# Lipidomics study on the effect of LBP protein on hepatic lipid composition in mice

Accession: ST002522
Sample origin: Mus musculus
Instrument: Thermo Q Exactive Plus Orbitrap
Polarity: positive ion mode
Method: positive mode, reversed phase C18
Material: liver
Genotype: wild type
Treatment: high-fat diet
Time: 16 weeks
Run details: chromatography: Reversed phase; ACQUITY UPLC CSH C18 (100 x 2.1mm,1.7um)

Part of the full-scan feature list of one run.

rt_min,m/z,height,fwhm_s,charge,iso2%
18.99,925.8937,2.1e5,16,-,-
18.99,219.9526,1.4e5,157,-,-
18.99,206.4411,1.3e5,143,-,-
18.99,362.2916,1.3e5,113,-,-
18.99,283.2837,1.3e5,161,-,-
18.99,354.3379,1.2e5,66,-,-
18.99,393.1020,1.1e5,44,-,-
18.99,327.2907,9.9e4,13,-,-
18.99,206.4470,9.4e4,142,-,-
18.99,979.9506,9.0e4,20,-,-
18.99,485.3620,9.0e4,28,-,-
19.01,839.7935,4.7e5,153,1,-
19.01,209.1182,1.4e5,46,-,-
19.01,359.3171,1.3e5,115,-,-
19.01,327.2179,1.1e5,60,-,-
19.01,297.2073,9.6e4,36,-,-
19.01,453.2312,9.4e4,17,-,-
19.01,373.2966,9.3e4,42,-,-
19.01,263.1653,8.8e4,12,-,-
19.01,321.2427,6.8e4,21,-,-
19.03,852.9008,2.6e5,143,-,-
19.03,982.8698,1.1e5,147,-,-
19.03,954.8380,1.1e5,13,-,-
19.03,243.1967,8.3e4,20,-,-
19.03,203.0923,7.2e4,15,-,-
19.03,274.1660,6.1e4,10,-,-
19.06,241.2232,1.5e5,118,-,-
19.06,212.6941,1.5e5,157,-,-
19.06,206.1963,1.3e5,146,-,-
19.06,440.4118,9.5e4,26,-,-
19.06,301.1421,9.2e4,6,-,-
19.06,626.2389,8.6e4,55,-,-
19.06,207.1026,8.1e4,8,-,-
19.06,914.7072,8.1e4,20,-,-
19.06,926.7510,7.8e4,11,-,-
19.08,229.1093,2.2e5,135,-,-
19.08,858.7139,9.2e4,8,-,-
19.08,212.9452,8.9e4,153,-,-
19.08,899.7972,8.1e4,7,-,-
19.10,550.2199,1.4e5,80,-,-
19.10,209.0818,1.3e5,154,-,-
19.10,220.0404,8.3e4,9,-,-
19.10,212.9508,7.8e4,40,-,-
19.10,260.1506,7.7e4,8,-,-
19.10,265.1444,7.1e4,8,-,-
19.10,332.1648,6.7e4,12,-,-
19.13,211.1337,1.2e5,98,-,-
19.13,249.2223,1.1e5,51,-,-
19.13,223.1339,1.1e5,7,-,-
19.13,250.9890,7.8e4,20,-,-
19.15,556.4445,2.2e5,123,-,-
19.15,901.8090,7.7e4,17,-,-
19.15,316.2132,7.6e4,31,-,-
19.15,202.1084,6.3e4,5,-,-
19.17,225.2102,2.1e5,131,-,-
19.17,984.8844,1.3e5,99,-,-
19.17,385.2961,1.2e5,35,-,-
19.17,251.2381,1.1e5,87,-,-
19.17,381.2185,7.9e4,11,-,-
19.17,343.1554,7.5e4,17,-,-
19.19,810.7580,1.9e5,123,-,-
19.19,942.7384,1.9e5,37,1,-
19.19,852.8824,1.8e5,45,-,-
19.19,1716.6146,1.4e5,44,-,-
19.19,464.1467,1.4e5,158,-,-
19.19,209.1910,9.1e4,9,-,-
19.19,272.2312,8.4e4,27,-,-
19.19,252.2050,8.4e4,31,-,-
19.21,860.7704,3.1e5,165,-,-
19.21,284.2960,2.4e5,149,-,-
19.21,255.1966,1.2e5,43,-,-
19.21,898.7904,9.9e4,7,-,-
19.21,251.1653,9.3e4,15,-,-
19.21,903.7722,7.4e4,15,-,-
19.21,862.7894,6.9e4,8,-,-
19.24,824.8651,1.4e5,95,-,-
19.24,337.2750,1.2e5,137,-,-
19.24,571.4636,1.0e5,19,-,-
19.24,606.5574,7.7e4,20,-,-
19.24,509.8508,6.8e4,17,-,-
19.24,425.3663,6.1e4,8,-,-
19.26,209.1546,1.4e5,168,-,-
19.26,446.1231,1.0e5,44,-,-
19.26,1695.5399,8.8e4,27,-,-
19.26,257.2680,8.4e4,36,-,-
19.28,207.1390,1.3e5,114,-,-
19.28,213.1859,1.2e5,169,-,-
19.28,245.1759,1.1e5,102,-,-
19.28,863.7926,7.3e4,15,-,-
19.28,381.3000,6.8e4,16,-,-
19.30,401.3436,1.2e5,29,-,-
19.30,221.1183,9.7e4,28,-,-
19.30,513.8447,8.3e4,7,-,-
19.30,488.3608,7.9e4,13,-,-
19.33,282.2803,5.2e5,177,-,-
19.33,836.7737,1.3e5,138,-,-
19.33,1636.4698,1.0e5,8,-,-
19.33,702.5409,8.8e4,15,-,-
19.33,528.4291,8.5e4,12,-,-
19.35,262.0515,3.3e5,127,-,-
19.37,223.0647,1.1e5,47,-,-
19.37,569.9081,9.1e4,19,-,-
19.37,397.2968,8.1e4,11,-,-
19.37,610.5440,8.1e4,19,-,-
19.37,340.2950,7.0e4,24,-,-
19.37,681.4879,6.9e4,13,-,-
19.39,1007.6558,1.6e5,145,1,-
19.39,237.1649,1.4e5,104,-,-
19.39,213.1495,9.6e4,52,-,-
19.39,265.1446,9.4e4,15,-,-
19.39,343.2495,7.5e4,11,-,-
19.39,378.9796,7.0e4,21,-,-
19.41,764.5779,7.4e5,111,-,-
19.41,455.3900,3.5e5,141,-,-
19.41,280.0979,2.9e5,164,-,-
19.41,496.4233,2.1e5,76,-,-
19.41,897.8622,1.4e5,65,-,-
19.41,243.1603,1.1e5,43,-,-
19.41,275.2787,1.1e5,35,-,-
19.41,479.3946,9.8e4,13,-,-
19.44,750.5624,4.6e5,111,1,-
19.44,438.3810,3.3e5,110,-,-
19.44,469.4065,3.2e5,114,-,-
19.44,824.6822,1.6e5,11,-,-
19.44,290.2702,1.3e5,129,-,-
19.44,420.9907,1.2e5,44,-,-
19.44,674.5794,1.1e5,21,-,-
19.44,237.1495,9.3e4,35,-,-
19.44,852.6811,9.2e4,10,-,-
19.44,439.2151,7.8e4,24,-,-
19.46,445.1220,2.5e5,164,-,-
19.46,467.3754,1.0e5,8,-,-
19.46,310.3118,9.5e4,74,-,-
19.46,220.0150,8.9e4,8,-,-
19.46,263.1653,8.2e4,11,-,-
19.46,532.4228,8.1e4,7,-,-
19.46,369.3532,7.9e4,21,-,-
19.46,370.2963,7.8e4,11,-,-
19.48,301.5466,2.6e5,31,-,-
19.48,523.4750,1.4e5,114,-,-
19.48,584.5281,9.1e4,7,-,-
19.48,203.0923,8.6e4,20,-,-
19.48,1749.5919,7.8e4,8,-,-
19.48,551.2210,7.1e4,17,-,-
19.50,280.2646,2.2e5,161,-,-
19.50,928.8250,1.2e5,92,-,-
19.50,399.3276,1.2e5,39,-,-
19.50,328.2490,1.1e5,86,-,-
19.50,647.4627,8.4e4,21,-,-
19.53,357.3014,2.3e5,166,-,-
19.53,527.4374,1.3e5,99,-,-
19.53,285.1552,1.1e5,56,-,-
19.53,298.2752,9.3e4,61,-,-
19.53,500.3972,8.5e4,19,-,-
19.53,267.1602,8.0e4,16,-,-
19.53,277.1811,6.7e4,17,-,-
19.55,331.2856,2.0e5,150,-,-
19.55,341.2338,1.3e5,91,-,-
19.55,440.4120,1.0e5,56,-,-
19.55,489.4003,8.0e4,30,-,-
19.55,399.3488,7.2e4,7,-,-
19.55,519.4109,7.0e4,11,-,-
19.57,462.1486,5.1e5,181,-,-
19.57,211.1702,1.4e5,157,-,-
19.57,304.2495,1.4e5,171,-,-
19.57,490.3760,1.0e5,16,-,-
19.57,374.2915,1.0e5,21,-,-
19.57,513.8457,9.8e4,15,-,-
19.57,483.3704,9.8e4,13,-,-
19.57,227.1653,8.6e4,7,-,-
19.59,280.1636,5.3e5,189,-,-
19.59,302.3066,1.3e5,165,-,-
19.59,239.1289,8.7e4,43,-,-
19.59,271.1553,8.4e4,11,-,-
19.59,295.1916,7.7e4,12,-,-
19.62,1033.6738,7.0e4,8,-,-
19.62,250.9890,6.8e4,19,-,-
19.62,1695.5418,5.9e4,8,-,-
19.64,482.4075,3.4e5,168,-,-
19.64,820.7424,1.0e5,35,-,-
19.64,300.2029,8.3e4,16,-,-
19.64,588.4770,8.0e4,27,-,-
19.64,379.0154,6.8e4,9,-,-
19.68,225.1131,8.6e4,21,-,-
19.68,642.6065,7.8e4,11,-,-
19.68,297.2073,7.6e4,15,-,-
19.68,355.2495,7.1e4,13,-,-
19.68,1717.5286,6.7e4,12,-,-
19.70,441.3743,1.3e5,150,-,-
19.70,918.8500,1.1e5,52,-,-
19.70,397.2964,8.8e4,8,-,-
19.70,302.2337,8.0e4,17,-,-
19.73,824.6822,1.3e5,21,-,-
19.73,1686.5665,9.0e4,28,-,-
19.75,460.3654,1.6e5,148,-,-
19.75,516.3925,1.2e5,54,-,-
19.75,615.5785,1.1e5,49,-,-
19.75,432.3341,1.0e5,83,-,-
19.75,488.3609,1.0e5,14,-,-
19.75,221.1183,9.1e4,29,-,-
